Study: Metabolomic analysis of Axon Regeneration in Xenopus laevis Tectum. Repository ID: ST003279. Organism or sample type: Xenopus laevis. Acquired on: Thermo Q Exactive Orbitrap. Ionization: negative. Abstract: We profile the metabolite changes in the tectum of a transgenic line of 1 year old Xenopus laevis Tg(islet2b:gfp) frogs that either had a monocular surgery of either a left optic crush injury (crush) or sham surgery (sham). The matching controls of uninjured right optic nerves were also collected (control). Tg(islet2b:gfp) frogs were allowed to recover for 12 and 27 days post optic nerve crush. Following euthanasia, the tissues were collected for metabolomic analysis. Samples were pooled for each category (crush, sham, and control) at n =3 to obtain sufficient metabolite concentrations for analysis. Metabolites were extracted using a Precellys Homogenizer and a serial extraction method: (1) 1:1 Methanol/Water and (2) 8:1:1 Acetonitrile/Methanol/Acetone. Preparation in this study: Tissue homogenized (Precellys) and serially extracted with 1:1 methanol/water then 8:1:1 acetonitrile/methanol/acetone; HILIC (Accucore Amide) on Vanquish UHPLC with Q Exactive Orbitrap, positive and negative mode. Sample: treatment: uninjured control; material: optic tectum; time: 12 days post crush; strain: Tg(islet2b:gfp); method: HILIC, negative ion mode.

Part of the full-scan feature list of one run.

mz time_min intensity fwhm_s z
172.0833 2.77 6.6e4 4 -
128.9587 2.77 6.1e4 4 -
198.8081 2.77 4.9e4 5 -
260.1409 2.77 4.7e4 4 -
232.1092 2.77 4.6e4 4 -
129.9749 2.77 3.1e4 3 -
209.8336 2.77 3.1e4 4 -
172.8673 2.77 2.7e4 6 -
200.8052 2.77 2.7e4 4 -
171.0074 2.77 2.5e4 3 -
182.8963 2.77 2.2e4 4 -
248.9608 2.77 2.0e4 4 -
137.0083 2.77 1.9e4 5 -
118.0136 2.77 1.8e4 15 -
172.0820 2.77 1.7e4 6 -
146.9652 2.77 1.7e4 3 -
172.0657 2.77 1.6e4 8 -
136.9090 2.77 1.5e4 4 -
321.1032 2.77 1.5e4 9 -
231.0711 2.77 1.2e4 6 -
220.8142 2.77 1.2e4 6 -
383.1577 2.77 1.2e4 9 -
275.8245 2.77 1.2e4 5 -
180.8129 2.77 9.8e3 6 -
75.0075 2.77 9.6e3 6 -
179.9023 2.77 9.3e3 7 -
197.8895 2.77 8.7e3 7 -
126.9041 2.77 8.4e3 3 -
258.9161 2.77 7.7e3 4 -
270.0658 2.77 7.6e3 4 -
112.9727 2.77 7.4e3 6 -
215.8684 2.77 7.3e3 7 -
82.9707 2.79 1.3e5 12 -
178.9766 2.79 1.2e5 4 1
352.0729 2.79 2.9e4 7 1
162.9816 2.80 9.8e4 14 -
148.9517 2.80 1.3e4 4 -
135.0303 2.86 2.1e5 6 -
186.1032 2.86 1.8e5 5 -
84.9500 2.86 1.4e5 5 -
193.8152 2.86 1.2e5 5 -
181.0362 2.86 8.5e4 7 -
139.0011 2.86 4.4e4 4 -
243.7553 2.86 3.8e4 14 -
300.0971 2.86 3.5e4 5 1
107.9927 2.86 3.1e4 6 -
194.9882 2.86 2.5e4 7 -
135.9701 2.86 2.5e4 8 -
594.3228 2.86 1.8e4 10 -
287.0783 2.86 1.4e4 4 -
346.1873 2.86 9.8e3 5 -
270.0655 2.86 8.9e3 10 -
382.1641 2.86 8.0e3 5 -
218.0875 2.86 6.7e3 6 -
132.8669 2.87 1.5e5 8 -
134.8640 2.87 9.1e4 5 -
134.0463 2.87 2.5e4 5 -
189.9311 2.87 1.9e4 5 -
82.9707 2.89 1.0e5 3 -
172.0826 2.89 3.4e4 8 -
190.9280 2.94 8.2e4 10 -
105.0182 2.94 4.2e4 8 -
392.1928 2.94 1.3e4 9 -
193.8151 2.96 1.6e5 4 -
258.0468 2.96 1.2e5 16 1
164.8354 2.96 1.1e5 5 -
181.0362 2.96 9.6e4 3 -
172.0911 2.96 9.1e4 5 -
198.8080 2.96 7.8e4 9 1
156.0560 2.96 6.6e4 4 -
196.8110 2.96 5.7e4 9 1
328.1283 2.96 5.6e4 10 -
201.1224 2.96 5.6e4 4 -
155.8734 2.96 5.2e4 5 -
345.1838 2.96 5.1e4 4 -
386.0751 2.96 4.1e4 10 -
139.0010 2.96 3.6e4 4 -
135.9701 2.96 3.3e4 3 -
172.1483 2.96 2.0e4 6 -
254.0803 2.96 1.5e4 5 -
197.8124 2.96 1.1e4 19 -
433.2365 2.96 8.6e3 7 -
188.8972 2.96 8.5e3 9 -
284.0812 2.96 8.4e3 16 -
288.0884 2.96 8.2e3 10 -
293.0898 2.96 7.3e3 5 -
121.0034 2.96 6.7e3 20 -
82.9707 2.98 1.3e5 9 -
105.0182 3.03 7.8e4 5 -
186.0014 3.03 7.6e4 4 -
190.9279 3.05 2.0e5 4 -
136.0336 3.05 2.6e4 4 -
197.8023 3.05 1.8e4 9 -
137.0080 3.06 7.3e4 4 -
89.0232 3.06 4.3e4 5 -
789.4455 3.06 1.0e4 4 -
207.9182 3.06 7.4e3 6 -
91.0252 3.08 3.3e4 6 -
164.0037 3.08 1.9e4 5 -
233.1125 3.08 7.1e3 5 -
257.8196 3.12 2.1e5 4 -
218.1032 3.12 1.9e5 18 -
205.8395 3.12 1.8e5 4 -
89.0233 3.12 1.7e5 4 -
155.8734 3.12 1.7e5 16 -
187.8605 3.12 1.5e5 8 -
207.8366 3.12 1.5e5 4 -
135.0749 3.12 1.3e5 4 -
123.9012 3.12 1.1e5 4 -
158.8461 3.12 8.9e4 5 -
139.0011 3.12 8.4e4 5 -
189.8576 3.12 8.3e4 8 -
209.0679 3.12 7.3e4 5 -
259.8168 3.12 5.9e4 4 -
157.8719 3.12 5.9e4 3 -
170.8703 3.12 5.9e4 3 -
185.0217 3.12 5.7e4 6 -
190.0539 3.12 5.6e4 5 -
125.8994 3.12 4.9e4 4 -
209.8335 3.12 4.7e4 4 -
155.9697 3.12 4.6e4 6 -
332.0968 3.12 4.1e4 4 -
302.0653 3.12 4.1e4 5 -
243.7554 3.12 4.0e4 3 -
182.9880 3.12 3.7e4 4 -
203.7988 3.12 3.6e4 8 -
254.0804 3.12 3.3e4 6 -
422.2304 3.12 2.2e4 5 -
131.0353 3.12 2.2e4 6 -
248.9607 3.12 2.1e4 4 -
311.1692 3.12 1.9e4 5 -
129.9749 3.12 1.6e4 8 -
136.9089 3.12 1.2e4 6 -
150.0023 3.12 1.1e4 6 -
171.0071 3.15 3.9e4 9 -
84.0078 3.17 1.3e5 7 -
134.0451 3.17 3.7e4 3 -
114.9888 3.19 5.2e4 7 -
206.1127 3.19 3.0e4 7 -
851.5650 3.20 8.1e4 20 -
180.8990 3.20 7.7e4 37 -
176.8167 3.20 5.9e4 17 -
91.4901 3.20 3.3e4 7 -
824.5458 3.22 9.8e4 15 -
826.5613 3.22 8.8e4 22 -
789.4492 3.22 8.0e4 6 -
137.0905 3.22 6.0e4 9 -
187.0023 3.22 5.8e4 9 -
144.0660 3.22 5.7e4 8 -
789.4338 3.22 5.6e4 8 -
194.0666 3.22 4.9e4 7 -
193.0349 3.22 3.9e4 10 -
214.0215 3.26 1.9e5 14 -
197.0311 3.26 1.8e5 15 -
234.9874 3.26 1.6e5 12 -
219.0904 3.26 9.7e4 10 -
287.1516 3.26 6.3e4 13 -
172.0792 3.26 5.3e4 36 -
850.5615 3.27 1.6e5 27 -
129.0183 3.27 7.1e4 17 -
825.5496 3.27 6.7e4 21 -
231.9315 3.29 2.1e5 25 -
265.0192 3.29 1.5e5 12 -
157.8713 3.29 6.0e4 7 -
87.7130 3.29 5.1e4 12 -
181.0807 3.29 5.0e4 12 -
236.9845 3.29 4.8e4 9 -
70.6246 3.29 2.9e4 8 -
802.5614 3.31 1.0e5 34 -
188.9326 3.31 9.9e4 8 -
87.7148 3.31 9.5e4 12 -
789.4145 3.33 7.4e4 7 -
173.0813 3.34 3.6e4 5 -
90.9833 3.36 1.6e5 13 -
247.1283 3.36 4.8e4 8 -
206.0124 3.36 4.3e4 9 -
90.9864 3.40 1.9e5 9 -
73.9693 3.40 7.6e4 5 -
87.7201 3.40 6.7e4 7 -
131.0703 3.41 6.4e4 18 -
107.0224 3.41 4.1e4 6 -
180.0521 3.45 1.3e5 40 -
186.0013 3.47 1.7e5 12 -
192.0508 3.48 1.3e5 41 -
112.9982 3.48 1.0e5 9 -
87.7126 3.48 7.9e4 12 -
137.0234 3.48 4.7e4 19 -
157.8716 3.48 4.1e4 9 -
150.0664 3.50 2.0e5 35 -
777.5491 3.52 1.7e5 36 -
145.9408 3.52 7.7e4 26 -
149.0447 3.52 6.0e4 24 -
123.0189 3.54 5.9e4 20 -
193.0348 3.54 4.8e4 9 -
119.0339 3.55 5.5e4 18 -
196.0723 3.57 6.4e4 30 -
287.0845 3.59 2.1e5 12 -
172.0931 3.59 1.7e5 10 -
805.5804 3.59 1.5e5 31 1
241.7577 3.59 1.3e5 12 -
